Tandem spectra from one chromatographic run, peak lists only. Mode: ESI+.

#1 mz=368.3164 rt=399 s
strong (>30%): 326.3047
medium (5-30%): 105.0702 107.0858 109.1016 121.0648 121.1013 147.1166 159.1166 160.1197 161.1322 183.1013 256.2139 308.2944 368.3130

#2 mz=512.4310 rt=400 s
strong (>30%): 138.0912 156.1017 494.4199 512.4326
medium (5-30%): 110.0966 111.0806 120.0810 121.0649 126.0913 139.0753 174.1122 233.0777 476.4128

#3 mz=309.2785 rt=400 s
strong (>30%): 109.1014 111.1171 123.1169 133.1014 147.1170
medium (5-30%): 105.0704 107.0858 119.0856 121.1012 135.1167 161.1325 163.1480 175.1484 273.2571

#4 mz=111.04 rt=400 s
strong (>30%): 102.9566

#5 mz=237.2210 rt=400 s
strong (>30%): 107.0857 109.1014 121.1012 123.1169 135.1167 149.1323 163.1479 219.2104 237.2209
medium (5-30%): 111.0806 111.1170 137.1324 139.1118 177.1632

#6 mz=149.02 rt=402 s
strong (>30%): 105.0337 149.0232
medium (5-30%): 121.0286
weak (<5%): 107.0856

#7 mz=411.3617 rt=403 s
strong (>30%): 109.1014 145.1010 147.1166 157.1010 159.1166 175.1116 253.1946 393.3521 411.3633
medium (5-30%): 107.0857 123.1169 133.1011 135.1168 173.1321

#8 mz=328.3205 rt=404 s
strong (>30%): 310.3105 311.2941
medium (5-30%): 109.1016 123.1169 328.3194

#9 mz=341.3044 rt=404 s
strong (>30%): 109.1014 111.1171 121.1013 123.1169 135.1164
medium (5-30%): 107.0859 113.0963 125.1324 137.1328 149.1323 161.1320 191.1795 287.2719 305.2827

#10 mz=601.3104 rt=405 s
strong (>30%): 259.0337 315.0962 499.2423 527.2371 601.3106
medium (5-30%): 179.0676 425.1687 443.1797 471.1749 501.2579 545.2475
weak (<5%): 177.0286 213.0285 427.1849

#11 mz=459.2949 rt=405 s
strong (>30%): 199.0235
medium (5-30%): 127.0390 153.0180 171.0285 217.0340

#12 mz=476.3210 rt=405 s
strong (>30%): 199.0234
medium (5-30%): 127.0390 153.0180 171.0284 217.0339

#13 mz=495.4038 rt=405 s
strong (>30%): 107.0858 109.1013 119.0856 121.1013 133.1012 137.0958 277.2159 295.2261
medium (5-30%): 125.0962 135.1168 139.1115 149.1322 151.1116 249.2209

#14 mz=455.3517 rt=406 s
strong (>30%): 109.1015 121.1012 437.3431 455.3549
medium (5-30%): 107.0858 123.1170 135.1169 147.1166 161.1324 189.1635 271.2047 422.3550 423.3270 438.3449

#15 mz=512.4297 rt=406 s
strong (>30%): 138.0912 156.1019 494.4197
medium (5-30%): 110.0967 120.0809 121.0651 126.0916 139.0752 174.1128 476.4086 512.4338
weak (<5%): 111.0809 133.1010 471.3465

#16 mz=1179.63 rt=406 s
strong (>30%): 315.0961 601.3102
medium (5-30%): 259.0338 471.1744 499.2423 501.2579 527.2370 545.2476
weak (<5%): 179.0674 443.1794

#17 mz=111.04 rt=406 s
strong (>30%): 102.9566 106.0149

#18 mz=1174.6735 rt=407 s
strong (>30%): 180.9893 262.9947
medium (5-30%): 219.0046 234.9997 237.0517 244.9837 293.1138 319.0571 375.1189 393.1303 449.1930

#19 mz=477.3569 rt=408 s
strong (>30%): 109.1015 133.1010 147.1162 199.0230 215.1275 367.3356 395.3293 399.3259 413.3422 441.3334
medium (5-30%): 123.1169 179.1433 287.2733 385.3455

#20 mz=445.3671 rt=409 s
strong (>30%): 109.1014 175.1115 191.1063 287.2000 409.3459 427.3565
medium (5-30%): 107.0857 121.1012 123.1168 135.1167 147.1166 173.0959 247.2416 391.3351

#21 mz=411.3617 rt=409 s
strong (>30%): 109.1014 121.1011 133.1010 135.1166 157.1010 159.1167 393.3523 411.3663
medium (5-30%): 107.0857 123.1168 145.1009 147.1167 161.1323 201.1634

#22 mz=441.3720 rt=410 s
strong (>30%): 107.0857 109.1014 119.0855 121.1012 123.1169 133.1011 135.1167 137.1324 149.1322 191.1790 221.1898 405.3517 423.3688 441.3708

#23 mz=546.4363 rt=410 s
strong (>30%): 137.0594 154.0860 172.0965 190.1070 510.4133 528.4237
medium (5-30%): 108.0810 124.0757 136.0756 142.0863 155.0700 492.4004
weak (<5%): 111.0809 356.3525

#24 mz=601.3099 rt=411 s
strong (>30%): 259.0339 315.0962 499.2434 527.2380 601.3088
medium (5-30%): 179.0678 369.1056 391.2831 425.1705 443.1795 471.1742 501.2560 545.2474
weak (<5%): 307.1533

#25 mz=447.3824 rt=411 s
strong (>30%): 109.1014 121.1012 393.3509 411.3623
medium (5-30%): 107.0857 133.1011 135.1167 147.1165 149.1323 159.1165 253.1952 295.2417 383.3686 429.3745

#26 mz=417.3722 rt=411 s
strong (>30%): 159.1166 381.3512 399.3618
medium (5-30%): 109.1014 123.1169 133.1010 135.1167 147.1167 161.1323 173.1321 187.1479 201.1637 213.1635 241.1946

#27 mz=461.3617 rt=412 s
strong (>30%): 105.0703 107.0855 109.1012 119.0855 121.1012 123.1169 133.1012 135.1167 149.1323 151.0749 189.1638 397.3470 425.3406 443.3517

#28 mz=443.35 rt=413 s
strong (>30%): 105.0701 107.0856 109.1014 121.1011 123.1168 133.1013 135.1164 137.1327 147.1166 149.1321 151.0751 285.1852 425.3403 443.3460

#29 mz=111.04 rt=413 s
strong (>30%): 102.9565 106.0144

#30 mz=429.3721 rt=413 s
strong (>30%): 109.1013 253.1945 393.3511 411.3627 429.3752
medium (5-30%): 107.0857 121.1013 135.1166 145.1011 147.1167 157.1010 159.1166 175.1118 271.2053

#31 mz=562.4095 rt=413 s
strong (>30%): 137.1323 425.3404
medium (5-30%): 109.1013 123.1167 161.1321 179.1789 189.1632 191.1792 217.1945 233.1532 235.1678 245.1521 247.1691 301.2156

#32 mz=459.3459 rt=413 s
strong (>30%): 107.0858 109.1013 123.1170 215.1266 399.3242 413.3401 441.3315 459.3451
medium (5-30%): 111.1170 133.1009 135.1166 159.1169 187.1479 353.3187

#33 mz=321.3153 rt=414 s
strong (>30%): 109.1014 111.1172 121.1011 123.1169 135.1168 149.1325 303.3033 321.3147
medium (5-30%): 107.0858 125.1327 137.1320 151.1476 163.1475 191.1788

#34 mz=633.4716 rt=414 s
strong (>30%): 335.2185 615.4592 633.4731
medium (5-30%): 195.0985 313.2043 321.2393 331.2149 353.2288
weak (<5%): 295.1933 317.2065 319.2250 333.1663

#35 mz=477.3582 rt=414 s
strong (>30%): 283.2630 399.3251 413.3405
medium (5-30%): 109.1014 133.1010 177.0902 249.1089 273.1848 353.3194 367.3337 395.2829 431.3521 441.3366 459.3437

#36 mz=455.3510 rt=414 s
strong (>30%): 437.3406
medium (5-30%): 107.0856 109.1013 121.1012 123.1168 133.1010 135.1166 149.1323 191.1426 231.2103 299.2005 395.3314 419.3301 455.3474

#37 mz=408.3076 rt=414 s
strong (>30%): 250.1773 266.1718
medium (5-30%): 108.0422 109.1012 122.0578 136.0732 150.0887 164.1045 178.1199 192.1354 206.1511 221.1745 248.1613
weak (<5%): 137.0811

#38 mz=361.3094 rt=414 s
strong (>30%): 107.0857 109.1013 119.0855 121.1012 123.1168 133.1010 135.1166 147.1166 149.1322 161.1322 175.1478 189.1635 301.2882 333.2477

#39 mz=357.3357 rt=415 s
strong (>30%): 107.0857 109.1014 111.0806 111.1170 121.1012 123.1168 125.0960 135.1167 139.1115 149.1322 153.1271 163.1478 177.1635 303.3040

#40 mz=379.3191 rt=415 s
strong (>30%): 107.0857 109.1014 121.1012 123.1168 133.1010 135.1167 147.1165 157.1009 161.1320 175.1480 189.1632 221.1531 301.2881 361.3097

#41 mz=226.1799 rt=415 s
strong (>30%): 107.0858 131.0854 163.1479 173.1322 226.1799
medium (5-30%): 109.1015 111.0808 121.1012 145.1011 147.1167 149.1322 180.1742 191.1427 209.1535

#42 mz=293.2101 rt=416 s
strong (>30%): 151.1115 293.2106
medium (5-30%): 107.0859 109.1014 119.0856 121.1012 135.1166 137.0961 145.1011 149.0958 163.1113 177.1274 223.1320 275.2002

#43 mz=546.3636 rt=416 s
strong (>30%): 223.0596 251.0544
medium (5-30%): 177.0542 179.0700 205.0491 207.0648 241.0701 269.0649 279.1220 297.1325 307.1168 325.1274
weak (<5%): 195.0650 233.0439

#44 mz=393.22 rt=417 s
strong (>30%): 329.1767 347.1873
medium (5-30%): 307.1349 309.1504 311.1656 327.1611
weak (<5%): 157.1008

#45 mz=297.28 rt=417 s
strong (>30%): 107.0857 109.1014 111.1170 121.1012 123.1167 135.1167 149.1323 163.1477 247.2415
medium (5-30%): 111.0805 125.0960 177.1635 191.1791 265.2525

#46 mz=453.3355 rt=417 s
strong (>30%): 107.0857 109.1013 119.0856 121.1012 133.1011 135.1167 189.1636 191.1790 203.1792 357.2415 453.3359
medium (5-30%): 123.1169 147.1166 161.1322

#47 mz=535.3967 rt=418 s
strong (>30%): 335.2185 494.3313 535.3926
medium (5-30%): 209.0785 235.1300 317.2068 391.2100 434.3108 493.3270
weak (<5%): 133.0860 363.1706

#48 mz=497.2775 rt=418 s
strong (>30%): 441.2158 497.2780
weak (<5%): 385.1532 479.3524

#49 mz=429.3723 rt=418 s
strong (>30%): 107.0859 109.1014 121.1014 133.1012 145.1007 149.1327 157.1010 159.1165 161.1322 189.1634 191.1790 253.1942 393.3515 411.3634

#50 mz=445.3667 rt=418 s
strong (>30%): 109.1013 175.1114 191.1064 287.2001 409.3460 427.3564
medium (5-30%): 107.0857 121.1012 123.1168 135.1165 147.1166 149.1325 159.1168 173.0960

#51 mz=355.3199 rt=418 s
strong (>30%): 109.1014 111.1170 123.1169
medium (5-30%): 113.0962 121.1010 125.1322 135.1166 137.1323 149.1324 151.1477 285.0103 291.3044 301.2878 319.2996

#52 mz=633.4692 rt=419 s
strong (>30%): 335.2184 633.4728
medium (5-30%): 321.2390 353.2293 615.4620
weak (<5%): 195.0990 313.2058 319.2266 331.2131 333.1667 337.2331

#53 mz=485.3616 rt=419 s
strong (>30%): 109.1014 123.1169 137.1323 485.3611
medium (5-30%): 121.1013 149.1321 173.1323 179.1790 201.1635 245.1532 247.1691 275.1995 351.3045 425.3408

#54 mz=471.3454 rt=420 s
strong (>30%): 471.3456
medium (5-30%): 107.0856 109.1013 121.1014 123.1168 133.1011 135.1167 137.1327 149.1328 161.1325 191.1795 203.1788 425.3403 453.3351

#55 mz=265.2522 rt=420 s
strong (>30%): 109.1014 121.1012 135.1167 149.1323 247.2415 265.2521
medium (5-30%): 107.0858 111.1171 123.1169 137.1322 163.1477 165.1632 177.1634 191.1790

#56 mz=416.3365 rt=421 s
strong (>30%): 125.0597 143.0701
medium (5-30%): 109.1013 115.0754 123.1168 239.2364

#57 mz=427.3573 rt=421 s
strong (>30%): 107.0857 109.1014 121.1012 123.1168 135.1166 147.1165 149.1323 191.1791 203.1792 217.1947 409.3469 427.3599
medium (5-30%): 137.1322 161.1321

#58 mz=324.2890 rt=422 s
strong (>30%): 107.0857 109.1014 111.1170 121.1012 125.0960 135.1167 139.1115 149.1322 153.1271 163.1478 177.1635 191.1790 247.2415 265.2519

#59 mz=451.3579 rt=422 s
strong (>30%): 187.1479 201.1635
medium (5-30%): 107.0857 109.1013 121.1012 131.0854 135.1167 145.1010 147.1166 159.1167 175.1479 189.1635 203.1792 391.3353

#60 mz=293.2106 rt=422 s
strong (>30%): 151.1116 163.1114 293.2117
medium (5-30%): 107.0858 109.1014 121.1012 133.1012 145.1011 149.0959 159.1167 165.1272 177.1270 223.1325 275.2002

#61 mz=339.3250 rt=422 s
strong (>30%): 107.0857 109.1014 111.1170 121.1011 123.1170 125.0960 135.1167 139.1115 149.1324 163.1480 177.1634 189.0053 321.2094 321.2786

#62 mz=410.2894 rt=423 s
strong (>30%): 149.0595 227.2001
medium (5-30%): 105.0337

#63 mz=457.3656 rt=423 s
strong (>30%): 109.1014 121.1012 123.1168 135.1167 137.1323 161.1321 187.1476 191.1792 201.1635 205.1584 231.1737 289.2158 421.3460 439.3576

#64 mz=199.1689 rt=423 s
strong (>30%): 107.0857 111.1171 121.1013 163.1478 181.1581
medium (5-30%): 100.0760 109.1015 111.0803 123.1167 125.0961 135.1165 139.1115
weak (<5%): 115.0758 158.1529

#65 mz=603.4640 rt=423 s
strong (>30%): 321.2091 339.2200
medium (5-30%): 357.2310

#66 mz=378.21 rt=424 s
strong (>30%): 335.1661 337.1817 355.1923
medium (5-30%): 333.1504 353.1766
weak (<5%): 257.0831

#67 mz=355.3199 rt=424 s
strong (>30%): 109.1013 111.1169 119.0855 121.1013 123.1168 133.1011 135.1167 137.1327 147.1168 149.1324 151.1478 161.1323 169.1583 301.2892

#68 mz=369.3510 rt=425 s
strong (>30%): 109.1014 135.1167 147.1166 149.1324 161.1322 175.1478 369.3510
medium (5-30%): 107.0857 119.0856 121.1012 123.1169 133.1010 189.1635 215.1790

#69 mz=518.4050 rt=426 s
strong (>30%): 125.0962 189.1119 227.1274 245.1379 313.2731
medium (5-30%): 107.0861 109.1014 171.1014 239.2366 257.2456 483.3675
weak (<5%): 153.0904

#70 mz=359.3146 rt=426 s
strong (>30%): 109.1014 111.1170 123.1170 341.3049
medium (5-30%): 103.0757 137.1325 285.2792
weak (<5%): 151.1466

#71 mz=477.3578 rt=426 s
strong (>30%): 109.1014 121.1014 135.1167 275.2731 351.2822 395.3303 413.3423 423.3258
medium (5-30%): 123.1170 149.1327 163.1478 367.3365 441.3341 459.3453

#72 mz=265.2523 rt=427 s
strong (>30%): 109.1015 121.1012 135.1167 149.1325 247.2417 265.2521
medium (5-30%): 107.0857 111.0806 111.1171 123.1166 137.1323 163.1480 165.1636 177.1638

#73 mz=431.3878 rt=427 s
strong (>30%): 159.1167 395.3669 413.3775
medium (5-30%): 109.1014 133.1011 135.1167 145.1009 147.1166 161.1322 173.1324 187.1479 201.1636 213.1636 241.1945

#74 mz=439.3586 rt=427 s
strong (>30%): 109.1014 121.1012 421.3467 439.3573
medium (5-30%): 107.0857 119.0855 123.1168 135.1167 159.1166 173.1322 175.1479 191.1791 219.1741 235.1687

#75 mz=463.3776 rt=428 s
strong (>30%): 107.0857 109.1015 121.1013 133.1009 135.1168 145.1011 147.1166 149.1324 159.1167 191.1062 341.3195 343.3356 427.3566 445.3682

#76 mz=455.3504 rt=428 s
strong (>30%): 109.1014 123.1169 137.1323 187.1479 191.1791 377.3197 395.3305
medium (5-30%): 121.1012 135.1167 147.1167 161.1322 215.1427 217.1584 437.3405

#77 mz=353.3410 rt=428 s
strong (>30%): 107.0855 109.1014 111.0807 111.1169 121.1014 123.1171 125.0963 135.1166 139.1116 149.1324 163.1475
medium (5-30%): 167.1429 177.1637 317.3201

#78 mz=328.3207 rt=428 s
strong (>30%): 100.0761 107.0857 109.1016 111.0806 111.1171 114.0915 121.1013 125.0960 135.1167 149.1323 310.3098 328.3212
medium (5-30%): 123.1169 128.1067

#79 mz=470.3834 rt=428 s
strong (>30%): 155.1066
medium (5-30%): 107.0856 109.1016 111.0807 111.1167 119.0855 121.1016 123.1168 137.0959 152.1070 452.3726
weak (<5%): 133.1009 135.1165 416.3521

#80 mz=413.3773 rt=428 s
strong (>30%): 159.1166 395.3666
medium (5-30%): 105.0701 109.1014 135.1167 145.1010 147.1167 161.1323 173.1322 187.1479 201.1632 213.1635 255.2103 413.3792

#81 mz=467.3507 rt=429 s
strong (>30%): 109.1014 151.1116 175.1479 187.1479 201.1635 269.2259 467.3507
medium (5-30%): 121.1013 123.1168 173.1323 189.1635 199.1478 215.1789 407.3305

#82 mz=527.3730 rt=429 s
strong (>30%): 109.1014 151.1116 175.1479 187.1479 201.1635 269.2259
medium (5-30%): 121.1012 123.1169 173.1323 189.1635 199.1478 215.1790 407.3304 467.3518

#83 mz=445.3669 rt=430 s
strong (>30%): 107.0857 109.1014 121.1012 123.1169 133.1011 135.1168 145.1010 147.1164 149.1324 159.1168 191.1062 269.1895 409.3457 427.3569

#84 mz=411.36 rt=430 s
strong (>30%): 109.1014 121.1013 145.1010 157.1010 159.1166 161.1323 393.3515 411.3643
medium (5-30%): 107.0859 123.1169 135.1168 147.1167 173.1324 253.1947

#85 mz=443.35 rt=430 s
strong (>30%): 107.0858 109.1014 121.1012 123.1168 133.1009 135.1168 141.0547 147.1166 149.1322 339.2678 383.3319 425.3393
medium (5-30%): 161.1322 443.3463

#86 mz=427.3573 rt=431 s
strong (>30%): 109.1014 121.1012 177.1635 409.3457 427.3578
medium (5-30%): 107.0857 123.1168 135.1169 137.1324 147.1165 149.1326 189.1635 191.1789 203.1792

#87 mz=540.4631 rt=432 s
strong (>30%): 138.0912 156.1017 522.4512
medium (5-30%): 110.0967 111.0807 120.0807 121.0651 126.0914 139.0752 174.1122 540.4643
weak (<5%): 486.4277 504.4413

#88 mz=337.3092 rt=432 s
strong (>30%): 107.0854 109.1014 111.1172 119.0857 121.1010 123.1167 133.1008 135.1165 149.1325 161.1322 175.1478 245.2250 263.2364
medium (5-30%): 147.1166

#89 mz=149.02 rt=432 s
strong (>30%): 105.0337 149.0231
medium (5-30%): 121.0284
weak (<5%): 107.0857 131.0495

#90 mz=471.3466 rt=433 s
strong (>30%): 107.0857 109.1014 121.1012 147.1165 231.2103 471.3463
medium (5-30%): 123.1168 135.1167 137.1322 149.1320 159.1167 161.1322 189.1628 395.3672

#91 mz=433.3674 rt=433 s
strong (>30%): 107.0857 109.1014 135.1167 379.3374 397.3462 415.3576
medium (5-30%): 119.0855 121.1012 123.1168 145.1013 149.1320 163.1484 173.1320 175.1482

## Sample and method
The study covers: Homo sapiens, Felis catus
Instrument: qExactive
Sample: method: C18 reversed phase, positive mode, QExactive, data-dependent MS/MS; extract: 70% methanol swab extract
Data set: Fermentation Festival Samples GNPS
Keywords: Fermentation
Accession: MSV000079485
